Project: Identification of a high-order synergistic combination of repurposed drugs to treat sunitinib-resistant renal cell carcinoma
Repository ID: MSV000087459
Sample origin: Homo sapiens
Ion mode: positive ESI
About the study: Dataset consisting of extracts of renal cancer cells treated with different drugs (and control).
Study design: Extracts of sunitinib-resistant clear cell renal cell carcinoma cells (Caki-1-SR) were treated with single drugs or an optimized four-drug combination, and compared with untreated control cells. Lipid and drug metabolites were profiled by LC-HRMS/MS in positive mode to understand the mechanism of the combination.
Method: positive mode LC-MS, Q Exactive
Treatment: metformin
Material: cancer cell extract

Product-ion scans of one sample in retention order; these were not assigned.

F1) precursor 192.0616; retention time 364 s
| m/z | rel. int. |
|---|---|
| 169.045 | 2 |
| 151.035 | 7 |
| 146.030 | 33 |
| 129.020 | 2 |
| 128.019 | 100 |
| 123.014 | 1 |
| 118.035 | 6 |
| 110.009 | 10 |
| 105.003 | 8 |
| 100.024 | 16 |
| 86.993 | 7 |
| 82.014 | 6 |
| 68.983 | 4 |

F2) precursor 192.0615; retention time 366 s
| m/z | rel. int. |
|---|---|
| 169.046 | 1 |
| 151.035 | 7 |
| 146.030 | 32 |
| 129.020 | 2 |
| 128.019 | 100 |
| 123.014 | 2 |
| 118.035 | 6 |
| 110.009 | 10 |
| 105.003 | 7 |
| 100.024 | 17 |
| 86.993 | 7 |
| 82.014 | 6 |
| 68.983 | 4 |

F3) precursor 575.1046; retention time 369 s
| m/z | rel. int. |
|---|---|
| 575.105 | 100 |
| 225.916 | 5 |
| 215.885 | 5 |
| 159.860 | 5 |
| 56.934 | 4 |

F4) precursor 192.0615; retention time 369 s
| m/z | rel. int. |
|---|---|
| 169.046 | 2 |
| 151.035 | 7 |
| 146.030 | 32 |
| 129.020 | 2 |
| 128.019 | 100 |
| 123.013 | 1 |
| 118.035 | 6 |
| 110.009 | 11 |
| 105.003 | 7 |
| 100.024 | 17 |
| 86.993 | 8 |
| 82.014 | 7 |
| 68.983 | 4 |

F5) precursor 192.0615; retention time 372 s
| m/z | rel. int. |
|---|---|
| 169.046 | 2 |
| 151.035 | 8 |
| 146.030 | 33 |
| 129.020 | 2 |
| 128.019 | 100 |
| 123.014 | 2 |
| 118.035 | 6 |
| 110.009 | 10 |
| 105.003 | 7 |
| 100.024 | 15 |
| 86.993 | 8 |
| 82.014 | 6 |
| 68.983 | 4 |

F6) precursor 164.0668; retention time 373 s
| m/z | rel. int. |
|---|---|
| 146.040 | 3 |
| 141.051 | 9 |
| 124.087 | 3 |
| 123.040 | 8 |
| 122.071 | 2 |
| 118.035 | 67 |
| 100.024 | 100 |
| 99.857 | 2 |
| 82.014 | 17 |
| 64.074 | 2 |
| 58.998 | 2 |

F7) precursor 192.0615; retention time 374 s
| m/z | rel. int. |
|---|---|
| 169.045 | 1 |
| 151.035 | 8 |
| 146.030 | 32 |
| 129.020 | 2 |
| 128.019 | 100 |
| 123.014 | 1 |
| 118.035 | 6 |
| 110.009 | 9 |
| 105.003 | 6 |
| 100.024 | 15 |
| 86.993 | 7 |
| 82.014 | 7 |
| 68.983 | 4 |

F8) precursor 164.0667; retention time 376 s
| m/z | rel. int. |
|---|---|
| 141.051 | 8 |
| 123.040 | 5 |
| 118.035 | 71 |
| 101.025 | 3 |
| 100.024 | 100 |
| 82.014 | 18 |
| 72.909 | 2 |
| 58.998 | 3 |

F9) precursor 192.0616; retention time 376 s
| m/z | rel. int. |
|---|---|
| 169.046 | 1 |
| 151.035 | 7 |
| 146.030 | 33 |
| 129.020 | 2 |
| 128.019 | 100 |
| 123.014 | 1 |
| 118.035 | 6 |
| 110.009 | 9 |
| 105.003 | 7 |
| 100.024 | 15 |
| 86.993 | 7 |
| 82.014 | 6 |
| 68.983 | 4 |

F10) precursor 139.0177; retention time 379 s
| m/z | rel. int. |
|---|---|
| 122.096 | 4 |
| 122.071 | 10 |
| 121.040 | 9 |
| 116.972 | 13 |
| 116.002 | 4 |
| 99.056 | 3 |
| 98.096 | 3 |
| 98.071 | 51 |
| 97.991 | 3 |
| 97.076 | 4 |
| 81.045 | 11 |
| 57.045 | 8 |
| 56.965 | 100 |

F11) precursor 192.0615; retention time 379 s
| m/z | rel. int. |
|---|---|
| 169.046 | 1 |
| 151.035 | 8 |
| 146.030 | 34 |
| 129.020 | 2 |
| 128.019 | 100 |
| 123.014 | 2 |
| 118.035 | 6 |
| 110.009 | 9 |
| 105.003 | 6 |
| 100.024 | 16 |
| 86.993 | 7 |
| 82.014 | 6 |
| 68.983 | 4 |

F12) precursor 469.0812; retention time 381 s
| m/z | rel. int. |
|---|---|
| 469.081 | 100 |
| 284.180 | 2 |
| 283.175 | 10 |
| 177.112 | 2 |
| 133.086 | 5 |
| 91.055 | 2 |
| 89.060 | 13 |
| 52.975 | 1 |

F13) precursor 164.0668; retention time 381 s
| m/z | rel. int. |
|---|---|
| 141.051 | 9 |
| 124.087 | 4 |
| 123.067 | 3 |
| 123.041 | 12 |
| 122.148 | 2 |
| 118.035 | 79 |
| 101.025 | 3 |
| 100.024 | 100 |
| 82.014 | 20 |
| 58.999 | 2 |
| 53.904 | 2 |
| 50.046 | 2 |

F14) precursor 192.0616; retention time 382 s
| m/z | rel. int. |
|---|---|
| 169.046 | 2 |
| 151.035 | 7 |
| 146.030 | 34 |
| 129.020 | 2 |
| 128.019 | 100 |
| 123.014 | 1 |
| 118.035 | 6 |
| 110.009 | 10 |
| 105.003 | 6 |
| 100.025 | 15 |
| 86.993 | 7 |
| 82.014 | 6 |
| 68.983 | 4 |

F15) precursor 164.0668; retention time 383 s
| m/z | rel. int. |
|---|---|
| 141.051 | 6 |
| 128.165 | 3 |
| 124.087 | 9 |
| 123.066 | 5 |
| 123.040 | 7 |
| 122.071 | 4 |
| 118.035 | 73 |
| 104.846 | 3 |
| 100.024 | 100 |
| 96.114 | 2 |
| 82.014 | 18 |
| 81.045 | 3 |
| 61.943 | 2 |

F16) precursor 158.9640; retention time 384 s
| m/z | rel. int. |
|---|---|
| 100.076 | 5 |
| 90.977 | 100 |
| 50.904 | 4 |

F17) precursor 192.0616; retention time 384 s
| m/z | rel. int. |
|---|---|
| 169.046 | 1 |
| 151.035 | 8 |
| 146.030 | 33 |
| 129.020 | 2 |
| 128.019 | 100 |
| 123.014 | 1 |
| 118.035 | 6 |
| 110.009 | 10 |
| 105.003 | 7 |
| 100.024 | 16 |
| 86.993 | 7 |
| 82.014 | 7 |
| 68.983 | 4 |

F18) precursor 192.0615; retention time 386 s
| m/z | rel. int. |
|---|---|
| 169.046 | 1 |
| 151.035 | 8 |
| 146.030 | 34 |
| 129.020 | 2 |
| 128.019 | 100 |
| 123.014 | 1 |
| 118.035 | 7 |
| 110.009 | 10 |
| 105.003 | 8 |
| 100.024 | 16 |
| 86.993 | 7 |
| 82.014 | 7 |
| 68.983 | 4 |

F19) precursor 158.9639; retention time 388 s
| m/z | rel. int. |
|---|---|
| 100.076 | 5 |
| 90.977 | 100 |

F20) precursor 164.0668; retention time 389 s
| m/z | rel. int. |
|---|---|
| 141.051 | 7 |
| 127.021 | 3 |
| 124.087 | 10 |
| 123.040 | 10 |
| 118.035 | 72 |
| 101.025 | 4 |
| 100.024 | 100 |
| 82.065 | 3 |
| 82.048 | 3 |
| 82.014 | 14 |
| 54.003 | 3 |

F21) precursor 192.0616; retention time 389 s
| m/z | rel. int. |
|---|---|
| 169.046 | 2 |
| 151.098 | 1 |
| 151.035 | 7 |
| 146.030 | 32 |
| 129.020 | 2 |
| 128.019 | 100 |
| 123.014 | 1 |
| 118.035 | 6 |
| 110.009 | 10 |
| 105.003 | 8 |
| 100.024 | 16 |
| 86.993 | 7 |
| 82.014 | 7 |
| 68.983 | 3 |

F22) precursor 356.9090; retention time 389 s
| m/z | rel. int. |
|---|---|
| 288.921 | 57 |
| 220.934 | 48 |
| 149.103 | 7 |
| 116.996 | 8 |
| 90.977 | 100 |
| 58.032 | 6 |
| 50.017 | 5 |

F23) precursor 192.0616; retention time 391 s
| m/z | rel. int. |
|---|---|
| 169.046 | 2 |
| 151.098 | 2 |
| 151.035 | 7 |
| 146.030 | 34 |
| 129.020 | 2 |
| 128.019 | 100 |
| 123.014 | 1 |
| 118.035 | 6 |
| 110.009 | 11 |
| 105.003 | 7 |
| 100.024 | 16 |
| 86.993 | 7 |
| 82.014 | 7 |
| 68.983 | 5 |

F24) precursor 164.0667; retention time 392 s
| m/z | rel. int. |
|---|---|
| 148.086 | 5 |
| 141.051 | 6 |
| 125.094 | 4 |
| 124.087 | 12 |
| 123.067 | 6 |
| 123.040 | 9 |
| 122.071 | 5 |
| 118.035 | 79 |
| 100.024 | 100 |
| 83.061 | 7 |
| 82.014 | 20 |

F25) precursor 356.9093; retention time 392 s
| m/z | rel. int. |
|---|---|
| 327.136 | 6 |
| 292.743 | 5 |
| 288.921 | 54 |
| 270.228 | 7 |
| 220.934 | 47 |
| 110.975 | 5 |
| 108.850 | 5 |
| 90.977 | 100 |
| 73.047 | 5 |

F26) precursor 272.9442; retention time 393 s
| m/z | rel. int. |
|---|---|
| 204.957 | 14 |
| 140.516 | 6 |
| 137.587 | 5 |
| 105.798 | 6 |
| 97.806 | 4 |
| 91.657 | 6 |
| 91.478 | 11 |
| 90.977 | 100 |
| 85.429 | 4 |

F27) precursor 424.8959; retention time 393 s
| m/z | rel. int. |
|---|---|
| 407.333 | 7 |
| 360.853 | 23 |
| 312.711 | 6 |
| 292.733 | 6 |
| 288.920 | 51 |
| 240.986 | 6 |
| 239.149 | 44 |
| 220.934 | 36 |
| 133.086 | 33 |
| 117.011 | 6 |
| 90.977 | 100 |
| 89.060 | 60 |

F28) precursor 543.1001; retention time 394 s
| m/z | rel. int. |
|---|---|
| 543.099 | 100 |
| 143.863 | 5 |
| 130.081 | 7 |
| 59.061 | 23 |

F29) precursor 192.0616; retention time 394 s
| m/z | rel. int. |
|---|---|
| 169.046 | 2 |
| 151.098 | 2 |
| 151.035 | 7 |
| 146.030 | 36 |
| 129.020 | 2 |
| 128.019 | 100 |
| 123.014 | 2 |
| 118.035 | 7 |
| 110.009 | 9 |
| 105.003 | 7 |
| 100.024 | 16 |
| 86.993 | 8 |
| 82.014 | 7 |
| 68.983 | 4 |

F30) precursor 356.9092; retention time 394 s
| m/z | rel. int. |
|---|---|
| 345.278 | 4 |
| 288.922 | 45 |
| 220.934 | 42 |
| 91.058 | 4 |
| 90.977 | 100 |
| 51.901 | 3 |

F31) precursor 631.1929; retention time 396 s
| m/z | rel. int. |
|---|---|
| 374.101 | 22 |
| 373.100 | 42 |
| 372.102 | 25 |
| 358.069 | 22 |
| 357.068 | 40 |
| 356.071 | 26 |
| 301.060 | 27 |
| 287.008 | 35 |
| 286.010 | 25 |
| 285.009 | 29 |
| 225.043 | 27 |
| 223.064 | 24 |
| 91.058 | 100 |
| 73.047 | 48 |

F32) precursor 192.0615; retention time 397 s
| m/z | rel. int. |
|---|---|
| 169.046 | 2 |
| 151.098 | 2 |
| 151.036 | 7 |
| 146.030 | 34 |
| 129.021 | 2 |
| 128.020 | 100 |
| 118.035 | 6 |
| 110.072 | 1 |
| 110.009 | 10 |
| 105.004 | 7 |
| 100.025 | 15 |
| 86.993 | 5 |
| 82.014 | 5 |
| 68.983 | 4 |

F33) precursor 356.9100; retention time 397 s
| m/z | rel. int. |
|---|---|
| 288.923 | 52 |
| 278.908 | 3 |
| 220.935 | 39 |
| 169.807 | 3 |
| 109.913 | 2 |
| 90.977 | 100 |
| 73.029 | 4 |

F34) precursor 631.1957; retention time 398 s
| m/z | rel. int. |
|---|---|
| 374.102 | 36 |
| 373.101 | 49 |
| 372.103 | 34 |
| 358.070 | 33 |
| 357.069 | 46 |
| 356.072 | 30 |
| 301.060 | 25 |
| 287.008 | 31 |
| 286.010 | 32 |
| 285.010 | 29 |
| 225.042 | 26 |
| 223.064 | 32 |
| 91.058 | 100 |
| 73.048 | 61 |

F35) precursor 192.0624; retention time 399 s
| m/z | rel. int. |
|---|---|
| 151.098 | 3 |
| 151.036 | 9 |
| 146.030 | 31 |
| 129.021 | 1 |
| 128.020 | 100 |
| 123.014 | 2 |
| 118.035 | 6 |
| 110.072 | 2 |
| 110.009 | 10 |
| 105.004 | 7 |
| 100.025 | 17 |
| 86.993 | 7 |
| 82.015 | 7 |
| 68.983 | 4 |

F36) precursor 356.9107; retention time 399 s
| m/z | rel. int. |
|---|---|
| 298.747 | 4 |
| 288.923 | 45 |
| 270.211 | 3 |
| 220.956 | 4 |
| 220.935 | 41 |
| 214.771 | 3 |
| 91.060 | 3 |
| 90.977 | 100 |

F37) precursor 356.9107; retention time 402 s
| m/z | rel. int. |
|---|---|
| 288.923 | 50 |
| 259.840 | 5 |
| 220.935 | 40 |
| 212.750 | 5 |
| 90.977 | 100 |

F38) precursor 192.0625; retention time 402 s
| m/z | rel. int. |
|---|---|
| 151.098 | 3 |
| 151.036 | 7 |
| 146.030 | 31 |
| 129.021 | 2 |
| 128.020 | 100 |
| 118.035 | 6 |
| 111.080 | 2 |
| 110.009 | 9 |
| 109.077 | 1 |
| 105.004 | 7 |
| 100.025 | 16 |
| 86.993 | 7 |
| 82.014 | 7 |
| 68.983 | 4 |

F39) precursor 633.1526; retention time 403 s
| m/z | rel. int. |
|---|---|
| 633.153 | 100 |
| 264.269 | 15 |
| 229.155 | 5 |
| 182.036 | 5 |
| 115.093 | 5 |

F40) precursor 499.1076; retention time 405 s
| m/z | rel. int. |
|---|---|
| 499.108 | 65 |
| 497.560 | 7 |
| 362.926 | 10 |
| 331.158 | 7 |
| 226.951 | 59 |
| 183.828 | 6 |
| 158.964 | 46 |
| 90.977 | 100 |
| 89.060 | 8 |

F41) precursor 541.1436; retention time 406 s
| m/z | rel. int. |
|---|---|
| 327.201 | 12 |
| 302.060 | 60 |
| 301.059 | 100 |
| 300.062 | 69 |
| 299.060 | 49 |
| 228.041 | 22 |
| 227.040 | 66 |
| 226.063 | 22 |
| 226.044 | 75 |
| 225.062 | 64 |
| 225.043 | 88 |
| 224.064 | 64 |
| 223.064 | 91 |
| 89.060 | 24 |

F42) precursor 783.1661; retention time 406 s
| m/z | rel. int. |
|---|---|
| 783.167 | 100 |
| 375.378 | 5 |
| 332.662 | 5 |
| 184.088 | 5 |
| 184.073 | 18 |
| 146.982 | 11 |
| 144.055 | 4 |
| 86.097 | 5 |
| 85.866 | 4 |
| 73.047 | 4 |

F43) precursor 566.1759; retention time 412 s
| m/z | rel. int. |
|---|---|
| 566.178 | 12 |
| 429.089 | 55 |
| 359.029 | 100 |
| 357.050 | 25 |
| 299.062 | 17 |
| 226.952 | 24 |
| 225.042 | 11 |
| 223.064 | 11 |
| 167.056 | 26 |
| 158.964 | 19 |
| 149.045 | 12 |
| 91.058 | 47 |
| 90.977 | 25 |
| 73.047 | 46 |

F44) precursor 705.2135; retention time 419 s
| m/z | rel. int. |
|---|---|
| 373.100 | 26 |
| 361.026 | 20 |
| 357.068 | 26 |
| 356.071 | 20 |
| 301.060 | 26 |
| 300.061 | 20 |
| 299.060 | 26 |
| 287.007 | 23 |
| 285.008 | 25 |
| 225.043 | 25 |
| 223.063 | 21 |
| 167.055 | 21 |
| 91.058 | 100 |
| 73.047 | 55 |

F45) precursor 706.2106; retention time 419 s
| m/z | rel. int. |
|---|---|
| 373.099 | 25 |
| 361.027 | 17 |
| 358.067 | 15 |
| 357.068 | 26 |
| 301.059 | 27 |
| 299.059 | 16 |
| 287.007 | 31 |
| 285.008 | 19 |
| 227.039 | 16 |
| 225.043 | 18 |
| 167.055 | 21 |
| 93.054 | 17 |
| 91.058 | 100 |
| 73.047 | 52 |

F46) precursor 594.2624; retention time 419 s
| m/z | rel. int. |
|---|---|
| 489.142 | 7 |
| 447.100 | 39 |
| 430.088 | 8 |
| 429.088 | 51 |
| 415.039 | 8 |
| 360.026 | 12 |
| 359.028 | 100 |
| 357.050 | 20 |
| 344.978 | 7 |
| 342.996 | 13 |
| 225.043 | 9 |
| 167.055 | 20 |
| 91.058 | 45 |
| 73.047 | 23 |

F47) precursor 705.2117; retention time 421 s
| m/z | rel. int. |
|---|---|
| 374.101 | 19 |
| 373.099 | 26 |
| 371.102 | 22 |
| 361.027 | 19 |
| 357.069 | 30 |
| 301.060 | 25 |
| 300.062 | 21 |
| 299.060 | 25 |
| 287.008 | 22 |
| 285.009 | 27 |
| 225.043 | 23 |
| 167.055 | 23 |
| 91.058 | 100 |
| 73.048 | 54 |

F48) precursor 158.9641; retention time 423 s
| m/z | rel. int. |
|---|---|
| 115.879 | 2 |
| 99.029 | 2 |
| 98.115 | 2 |
| 90.977 | 100 |
| 73.937 | 2 |
| 72.081 | 3 |
| 66.035 | 2 |

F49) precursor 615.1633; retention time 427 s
| m/z | rel. int. |
|---|---|
| 358.069 | 24 |
| 357.068 | 34 |
| 356.071 | 23 |
| 302.061 | 42 |
| 301.060 | 100 |
| 300.061 | 73 |
| 299.059 | 76 |
| 298.084 | 22 |
| 227.041 | 32 |
| 226.043 | 32 |
| 225.043 | 51 |
| 223.064 | 30 |
| 91.058 | 37 |
| 73.048 | 23 |

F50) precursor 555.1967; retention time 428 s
| m/z | rel. int. |
|---|---|
| 374.101 | 40 |
| 373.101 | 44 |
| 358.070 | 36 |
| 357.070 | 40 |
| 301.060 | 42 |
| 300.062 | 29 |
| 299.060 | 26 |
| 287.008 | 38 |
| 227.041 | 32 |
| 226.044 | 25 |
| 225.043 | 37 |
| 223.064 | 24 |
| 91.058 | 100 |
| 73.048 | 54 |

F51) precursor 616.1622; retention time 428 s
| m/z | rel. int. |
|---|---|
| 359.066 | 19 |
| 358.068 | 19 |
| 357.068 | 31 |
| 303.057 | 30 |
| 302.060 | 42 |
| 301.058 | 100 |
| 300.059 | 40 |
| 299.055 | 36 |
| 227.040 | 33 |
| 226.042 | 18 |
| 225.061 | 20 |
| 225.041 | 30 |
| 223.064 | 20 |
| 91.057 | 27 |

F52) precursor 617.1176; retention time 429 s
| m/z | rel. int. |
|---|---|
| 617.122 | 100 |
| 359.068 | 3 |
| 358.070 | 4 |
| 357.069 | 5 |
| 303.059 | 5 |
| 302.060 | 7 |
| 301.060 | 11 |
| 300.065 | 4 |
| 227.041 | 5 |
| 226.044 | 2 |
| 225.063 | 4 |
| 225.041 | 2 |
| 91.058 | 3 |
| 73.048 | 4 |

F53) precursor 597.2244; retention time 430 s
| m/z | rel. int. |
|---|---|
| 520.141 | 27 |
| 430.091 | 37 |
| 360.029 | 38 |
| 359.030 | 28 |
| 357.070 | 28 |
| 356.071 | 29 |
| 301.060 | 62 |
| 300.063 | 65 |
| 299.061 | 100 |
| 225.043 | 48 |
| 223.064 | 23 |
| 167.056 | 40 |
| 91.058 | 99 |
| 73.048 | 54 |

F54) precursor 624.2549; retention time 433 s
| m/z | rel. int. |
|---|---|
| 519.140 | 34 |
| 504.107 | 8 |
| 503.110 | 35 |
| 430.090 | 15 |
| 429.091 | 100 |
| 415.036 | 15 |
| 359.029 | 67 |
| 344.979 | 16 |
| 299.063 | 39 |
| 225.045 | 9 |
| 167.056 | 39 |
| 149.046 | 10 |
| 91.058 | 48 |
| 73.048 | 30 |

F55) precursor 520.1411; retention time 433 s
| m/z | rel. int. |
|---|---|
| 430.091 | 53 |
| 429.089 | 25 |
| 361.027 | 9 |
| 360.030 | 52 |
| 359.030 | 40 |
| 300.063 | 15 |
| 299.063 | 19 |
| 225.045 | 10 |
| 177.055 | 17 |
| 168.057 | 17 |
| 167.056 | 64 |
| 149.045 | 15 |
| 91.058 | 100 |
| 73.048 | 53 |

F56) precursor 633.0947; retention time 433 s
| m/z | rel. int. |
|---|---|
| 633.092 | 100 |
| 324.787 | 6 |
| 287.000 | 6 |
| 264.270 | 11 |
| 141.862 | 5 |

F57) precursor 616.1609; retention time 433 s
| m/z | rel. int. |
|---|---|
| 359.068 | 22 |
| 357.067 | 35 |
| 303.058 | 28 |
| 302.059 | 38 |
| 301.059 | 100 |
| 300.059 | 36 |
| 299.062 | 34 |
| 227.040 | 43 |
| 226.043 | 20 |
| 225.061 | 27 |
| 225.043 | 27 |
| 223.063 | 22 |
| 91.058 | 38 |
| 73.047 | 20 |

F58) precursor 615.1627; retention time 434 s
| m/z | rel. int. |
|---|---|
| 358.069 | 28 |
| 357.069 | 41 |
| 356.072 | 31 |
| 302.061 | 37 |
| 301.060 | 100 |
| 300.062 | 68 |
| 299.059 | 69 |
| 297.083 | 27 |
| 227.041 | 37 |
| 226.044 | 32 |
| 225.044 | 62 |
| 223.064 | 41 |
| 91.058 | 52 |
| 73.048 | 34 |

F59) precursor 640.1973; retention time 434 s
| m/z | rel. int. |
|---|---|
| 503.110 | 59 |
| 431.070 | 51 |
| 415.038 | 52 |
| 359.031 | 14 |
| 355.072 | 18 |
| 344.978 | 58 |
| 299.063 | 100 |
| 285.010 | 14 |
| 239.096 | 11 |
| 225.044 | 47 |
| 223.065 | 33 |
| 167.056 | 37 |
| 91.058 | 74 |
| 73.048 | 33 |

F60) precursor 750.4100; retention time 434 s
| m/z | rel. int. |
|---|---|
| 750.411 | 5 |
| 710.385 | 18 |
| 709.383 | 100 |
| 694.359 | 2 |
| 693.350 | 11 |
| 487.183 | 3 |
| 471.154 | 3 |
| 387.212 | 2 |
| 333.068 | 3 |
| 331.148 | 4 |
| 147.118 | 2 |
| 88.096 | 4 |
| 87.092 | 72 |
| 70.066 | 3 |

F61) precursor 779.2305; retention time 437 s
| m/z | rel. int. |
|---|---|
| 373.100 | 20 |
| 357.068 | 26 |
| 356.070 | 21 |
| 355.070 | 21 |
| 301.059 | 28 |
| 300.061 | 23 |
| 299.060 | 37 |
| 287.007 | 22 |
| 286.009 | 18 |
| 285.008 | 29 |
| 225.042 | 22 |
| 167.055 | 25 |
| 91.058 | 100 |
| 73.047 | 56 |

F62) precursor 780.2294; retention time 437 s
| m/z | rel. int. |
|---|---|
| 373.102 | 28 |
| 361.027 | 19 |
| 357.069 | 30 |
| 356.072 | 17 |
| 301.060 | 39 |
| 300.062 | 20 |
| 299.061 | 25 |
| 287.008 | 27 |
| 285.008 | 24 |
| 225.044 | 16 |
| 167.056 | 22 |
| 93.055 | 16 |
| 91.058 | 100 |
| 73.048 | 54 |

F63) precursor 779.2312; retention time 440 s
| m/z | rel. int. |
|---|---|
| 373.101 | 22 |
| 372.102 | 17 |
| 357.068 | 25 |
| 356.070 | 20 |
| 355.070 | 18 |
| 301.059 | 25 |
| 300.062 | 25 |
| 299.061 | 33 |
| 286.010 | 17 |
| 285.010 | 28 |
| 225.043 | 22 |
| 167.056 | 25 |
| 91.058 | 100 |
| 73.047 | 49 |

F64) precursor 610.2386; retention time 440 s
| m/z | rel. int. |
|---|---|
| 519.138 | 14 |
| 443.105 | 23 |
| 429.089 | 62 |
| 371.102 | 18 |
| 359.028 | 79 |
| 355.069 | 31 |
| 299.062 | 63 |
| 285.009 | 27 |
| 225.043 | 33 |
| 223.063 | 20 |
| 167.055 | 56 |
| 149.045 | 13 |
| 91.058 | 100 |
| 73.047 | 58 |

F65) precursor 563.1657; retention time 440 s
| m/z | rel. int. |
|---|---|
| 503.110 | 24 |
| 431.069 | 7 |
| 416.038 | 9 |
| 415.037 | 74 |
| 360.030 | 6 |
| 359.029 | 63 |
| 344.977 | 66 |
| 342.998 | 9 |
| 299.062 | 30 |
| 239.095 | 9 |
| 167.056 | 37 |
| 149.045 | 10 |
| 91.058 | 100 |
| 73.048 | 57 |

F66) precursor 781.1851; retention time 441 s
| m/z | rel. int. |
|---|---|
| 781.187 | 100 |
| 572.051 | 5 |
| 418.019 | 5 |
| 239.057 | 5 |
| 137.165 | 4 |
| 137.137 | 5 |
| 91.058 | 11 |

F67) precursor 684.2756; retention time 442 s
| m/z | rel. int. |
|---|---|
| 505.088 | 38 |
| 489.056 | 64 |
| 419.996 | 9 |
| 418.996 | 100 |
| 415.037 | 40 |
| 402.963 | 12 |
| 400.984 | 29 |
| 359.029 | 11 |
| 344.978 | 37 |
| 225.044 | 14 |
| 167.056 | 40 |
| 149.045 | 8 |
| 91.058 | 90 |
| 73.047 | 46 |

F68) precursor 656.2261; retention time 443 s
| m/z | rel. int. |
|---|---|
| 577.123 | 15 |
| 429.088 | 12 |
| 415.036 | 14 |
| 359.027 | 20 |
| 355.068 | 45 |
| 344.977 | 16 |
| 299.061 | 78 |
| 285.009 | 30 |
| 239.094 | 48 |
| 225.042 | 17 |
| 167.055 | 53 |
| 149.045 | 16 |
| 91.057 | 100 |
| 73.047 | 42 |

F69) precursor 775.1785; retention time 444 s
| m/z | rel. int. |
|---|---|
| 452.183 | 4 |
| 371.099 | 5 |
| 359.026 | 6 |
| 355.071 | 6 |
| 299.061 | 9 |
| 285.008 | 5 |
| 225.042 | 5 |
| 184.073 | 9 |
| 114.102 | 7 |
| 113.107 | 9 |
| 112.087 | 100 |
| 111.091 | 54 |
| 91.057 | 15 |
| 73.047 | 11 |

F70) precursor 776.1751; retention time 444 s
| m/z | rel. int. |
|---|---|
| 371.098 | 19 |
| 359.026 | 16 |
| 355.069 | 32 |
| 299.061 | 36 |
| 285.010 | 31 |
| 225.044 | 14 |
| 223.063 | 15 |
| 167.055 | 18 |
| 114.102 | 100 |
| 113.107 | 16 |
| 112.087 | 48 |
| 111.092 | 20 |
| 91.058 | 40 |
| 73.047 | 26 |

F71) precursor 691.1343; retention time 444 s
| m/z | rel. int. |
|---|---|
| 691.135 | 100 |
| 373.098 | 11 |
| 358.067 | 15 |
| 357.067 | 15 |
| 302.059 | 14 |
| 301.058 | 23 |
| 300.059 | 10 |
| 299.058 | 9 |
| 287.005 | 11 |
| 227.039 | 15 |
| 225.042 | 12 |
| 93.054 | 9 |
| 91.057 | 37 |
| 73.047 | 19 |

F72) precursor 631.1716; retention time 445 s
| m/z | rel. int. |
|---|---|
| 631.172 | 100 |
| 375.099 | 11 |
| 374.100 | 12 |
| 373.102 | 12 |
| 359.068 | 9 |
| 358.069 | 12 |
| 357.070 | 11 |
| 302.060 | 9 |
| 301.059 | 15 |
| 287.007 | 13 |
| 227.040 | 9 |
| 93.055 | 10 |
| 91.058 | 34 |
| 73.048 | 17 |

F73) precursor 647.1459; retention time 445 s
| m/z | rel. int. |
|---|---|
| 647.145 | 100 |
| 636.651 | 6 |
| 443.866 | 5 |
| 336.903 | 5 |
| 259.722 | 5 |
| 226.769 | 5 |
| 57.071 | 5 |

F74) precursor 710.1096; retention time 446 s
| m/z | rel. int. |
|---|---|
| 710.109 | 100 |
| 665.455 | 11 |
| 664.455 | 33 |
| 608.389 | 9 |
| 552.330 | 17 |
| 497.268 | 6 |
| 496.268 | 23 |
| 495.264 | 19 |
| 440.205 | 21 |
| 439.202 | 9 |
| 384.144 | 14 |
| 383.140 | 12 |
| 328.079 | 6 |
| 327.077 | 7 |

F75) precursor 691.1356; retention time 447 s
| m/z | rel. int. |
|---|---|
| 691.137 | 100 |
| 374.100 | 10 |
| 359.066 | 11 |
| 358.068 | 17 |
| 357.068 | 20 |
| 302.058 | 15 |
| 301.059 | 24 |
| 300.060 | 10 |
| 299.058 | 10 |
| 287.006 | 13 |
| 227.040 | 15 |
| 225.043 | 12 |
| 91.058 | 28 |
| 73.047 | 27 |

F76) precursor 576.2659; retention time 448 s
| m/z | rel. int. |
|---|---|
| 576.263 | 5 |
| 537.218 | 2 |
| 536.242 | 9 |
| 535.239 | 100 |
| 519.285 | 2 |
| 519.208 | 25 |
| 519.132 | 2 |
| 503.178 | 4 |
| 479.176 | 2 |
| 331.050 | 10 |
| 269.130 | 4 |
| 88.095 | 3 |
| 87.092 | 55 |
| 70.066 | 2 |

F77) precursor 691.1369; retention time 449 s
| m/z | rel. int. |
|---|---|
| 691.137 | 100 |
| 374.100 | 8 |
| 359.066 | 10 |
| 358.068 | 11 |
| 357.069 | 14 |
| 302.058 | 9 |
| 301.058 | 18 |
| 300.060 | 9 |
| 299.057 | 10 |
| 287.006 | 9 |
| 227.040 | 12 |
| 225.042 | 9 |
| 91.058 | 23 |
| 73.047 | 15 |

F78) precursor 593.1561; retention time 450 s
| m/z | rel. int. |
|---|---|
| 503.106 | 41 |
| 429.090 | 28 |
| 415.032 | 13 |
| 359.028 | 50 |
| 355.070 | 15 |
| 344.977 | 28 |
| 299.061 | 84 |
| 283.030 | 13 |
| 239.094 | 38 |
| 225.043 | 12 |
| 167.055 | 89 |
| 149.045 | 21 |
| 91.058 | 100 |
| 73.047 | 51 |

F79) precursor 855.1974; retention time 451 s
| m/z | rel. int. |
|---|---|
| 855.205 | 100 |
| 373.099 | 7 |
| 358.067 | 7 |
| 357.067 | 11 |
| 356.069 | 6 |
| 301.059 | 9 |
| 299.060 | 7 |
| 287.007 | 10 |
| 286.009 | 6 |
| 285.008 | 7 |
| 167.055 | 6 |
| 93.054 | 6 |
| 91.058 | 35 |
| 73.047 | 17 |

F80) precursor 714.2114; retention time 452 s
| m/z | rel. int. |
|---|---|
| 577.126 | 34 |
| 505.086 | 45 |
| 489.055 | 33 |
| 418.995 | 81 |
| 415.036 | 50 |
| 355.070 | 27 |
| 344.976 | 31 |
| 299.061 | 100 |
| 285.009 | 20 |
| 239.094 | 27 |
| 225.042 | 24 |
| 167.055 | 42 |
| 91.058 | 85 |
| 73.047 | 48 |

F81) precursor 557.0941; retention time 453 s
| m/z | rel. int. |
|---|---|
| 557.094 | 100 |
| 544.872 | 2 |
| 371.230 | 4 |
| 195.874 | 2 |
| 133.086 | 5 |
| 89.060 | 13 |
| 56.943 | 1 |

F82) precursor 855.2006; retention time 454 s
| m/z | rel. int. |
|---|---|
| 855.205 | 100 |
| 532.193 | 2 |
| 464.809 | 2 |
| 373.102 | 2 |
| 358.069 | 2 |
| 357.070 | 4 |
| 301.061 | 4 |
| 300.062 | 2 |
| 299.061 | 2 |
| 287.008 | 3 |
| 286.009 | 2 |
| 93.055 | 3 |
| 91.058 | 11 |
| 73.047 | 5 |

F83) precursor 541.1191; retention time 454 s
| m/z | rel. int. |
|---|---|
| 524.135 | 22 |
| 508.103 | 33 |
| 348.971 | 20 |
| 304.057 | 24 |
| 303.057 | 54 |
| 302.059 | 84 |
| 301.059 | 100 |
| 300.062 | 32 |
| 169.052 | 40 |
| 168.055 | 23 |
| 167.055 | 45 |
| 93.054 | 19 |
| 91.058 | 46 |
| 73.047 | 33 |

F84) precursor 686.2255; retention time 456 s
| m/z | rel. int. |
|---|---|
| 429.088 | 15 |
| 371.101 | 44 |
| 359.027 | 23 |
| 355.069 | 81 |
| 300.062 | 11 |
| 299.061 | 100 |
| 297.082 | 10 |
| 285.009 | 58 |
| 283.029 | 11 |
| 225.042 | 49 |
| 223.063 | 28 |
| 167.055 | 20 |
| 91.058 | 91 |
| 73.047 | 55 |

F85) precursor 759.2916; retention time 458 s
| m/z | rel. int. |
|---|---|
| 429.089 | 12 |
| 419.994 | 13 |
| 418.993 | 17 |
| 371.101 | 24 |
| 359.028 | 24 |
| 355.069 | 28 |
| 300.062 | 18 |
| 299.061 | 71 |
| 285.009 | 30 |
| 239.094 | 17 |
| 225.042 | 34 |
| 167.055 | 54 |
| 91.058 | 100 |
| 73.047 | 52 |

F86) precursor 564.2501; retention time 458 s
| m/z | rel. int. |
|---|---|
| 445.118 | 42 |
| 429.088 | 65 |
| 360.028 | 10 |
| 359.028 | 74 |
| 355.070 | 70 |
| 342.996 | 9 |
| 299.061 | 35 |
| 297.082 | 9 |
| 285.009 | 49 |
| 225.043 | 12 |
| 167.055 | 35 |
| 91.058 | 100 |
| 74.097 | 11 |
| 73.047 | 64 |

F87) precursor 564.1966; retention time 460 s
| m/z | rel. int. |
|---|---|
| 445.119 | 47 |
| 429.088 | 68 |
| 373.080 | 9 |
| 359.028 | 78 |
| 355.069 | 80 |
| 299.060 | 16 |
| 285.009 | 66 |
| 268.978 | 8 |
| 225.043 | 9 |
| 167.055 | 34 |
| 149.045 | 9 |
| 91.058 | 100 |
| 74.097 | 9 |
| 73.047 | 63 |

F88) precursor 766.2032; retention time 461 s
| m/z | rel. int. |
|---|---|
| 375.099 | 28 |
| 374.102 | 24 |
| 373.101 | 30 |
| 359.068 | 22 |
| 358.070 | 23 |
| 357.070 | 27 |
| 302.061 | 22 |
| 301.060 | 32 |
| 287.008 | 35 |
| 227.040 | 22 |
| 225.044 | 20 |
| 93.055 | 30 |
| 91.058 | 100 |
| 73.048 | 56 |

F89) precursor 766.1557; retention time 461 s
| m/z | rel. int. |
|---|---|
| 766.160 | 100 |
| 375.101 | 19 |
| 374.102 | 18 |
| 373.101 | 21 |
| 359.068 | 16 |
| 358.070 | 15 |
| 357.070 | 19 |
| 302.061 | 15 |
| 301.060 | 27 |
| 287.008 | 23 |
| 227.040 | 18 |
| 93.055 | 21 |
| 91.058 | 73 |
| 73.048 | 38 |

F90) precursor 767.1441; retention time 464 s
| m/z | rel. int. |
|---|---|
| 767.155 | 100 |
| 375.098 | 8 |
| 374.100 | 9 |
| 373.100 | 8 |
| 359.065 | 12 |
| 358.071 | 9 |
| 303.057 | 10 |
| 302.061 | 8 |
| 301.060 | 15 |
| 300.065 | 7 |
| 227.041 | 8 |
| 93.055 | 12 |
| 91.058 | 23 |
| 73.047 | 18 |

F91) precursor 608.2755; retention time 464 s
| m/z | rel. int. |
|---|---|
| 447.099 | 17 |
| 429.088 | 21 |
| 415.034 | 4 |
| 360.029 | 14 |
| 359.028 | 100 |
| 358.051 | 5 |
| 357.049 | 27 |
| 344.977 | 8 |
| 342.997 | 12 |
| 341.018 | 5 |
| 324.986 | 6 |
| 167.056 | 10 |
| 91.058 | 52 |
| 73.047 | 30 |
